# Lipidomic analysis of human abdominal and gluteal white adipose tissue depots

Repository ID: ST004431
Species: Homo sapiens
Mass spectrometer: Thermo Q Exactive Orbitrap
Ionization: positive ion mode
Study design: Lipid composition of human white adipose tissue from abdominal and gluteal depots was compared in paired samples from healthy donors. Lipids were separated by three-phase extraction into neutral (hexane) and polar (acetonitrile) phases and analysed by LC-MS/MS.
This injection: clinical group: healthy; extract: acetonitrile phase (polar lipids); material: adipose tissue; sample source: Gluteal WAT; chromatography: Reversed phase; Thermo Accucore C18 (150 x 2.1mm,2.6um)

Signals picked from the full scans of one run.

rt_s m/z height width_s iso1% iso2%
1893 761.222 5.8e4 45 - -
1893 265.142 5.0e4 27 - -
1896 425.216 2.9e5 1225 - -
1896 377.327 1.1e5 1283 - -
1896 541.452 8.2e4 724 - -
1896 906.777 6.7e4 104 - -
1899 299.222 7.9e4 839 - -
1899 678.904 7.3e4 56 - -
1899 357.204 6.0e4 69 - -
1901 600.469 1.9e5 1139 - -
1901 404.302 9.3e4 1222 - -
1901 353.902 6.5e4 109 - -
1901 391.342 6.0e4 50 - -
1901 516.392 5.8e4 19 - -
1904 281.174 1.4e5 1233 - -
1904 363.253 1.2e5 478 - -
1904 450.897 1.1e5 271 - -
1904 287.222 9.4e4 785 - -
1904 619.353 8.7e4 686 - -
1904 688.523 8.0e4 202 - -
1904 299.147 7.7e4 348 - -
1904 668.877 6.7e4 13 - -
1904 351.253 5.6e4 19 - -
1909 256.264 1.6e5 952 - -
1909 478.928 8.7e4 358 - -
1909 586.872 6.8e4 64 - -
1912 261.077 1.7e5 327 - -
1912 315.254 1.0e5 667 - -
1912 504.321 6.4e4 69 - -
1912 839.844 6.4e4 72 - -
1912 675.416 6.2e4 13 - -
1912 329.160 6.0e4 53 - -
1912 282.280 6.0e4 53 - -
1912 409.273 5.4e4 19 - -
1915 352.247 7.4e4 130 - -
1915 835.773 6.7e4 56 - -
1915 559.518 6.0e4 27 - -
1915 464.896 5.5e4 21 - -
1915 409.373 5.3e4 21 - -
1917 552.198 9.6e4 1243 - -
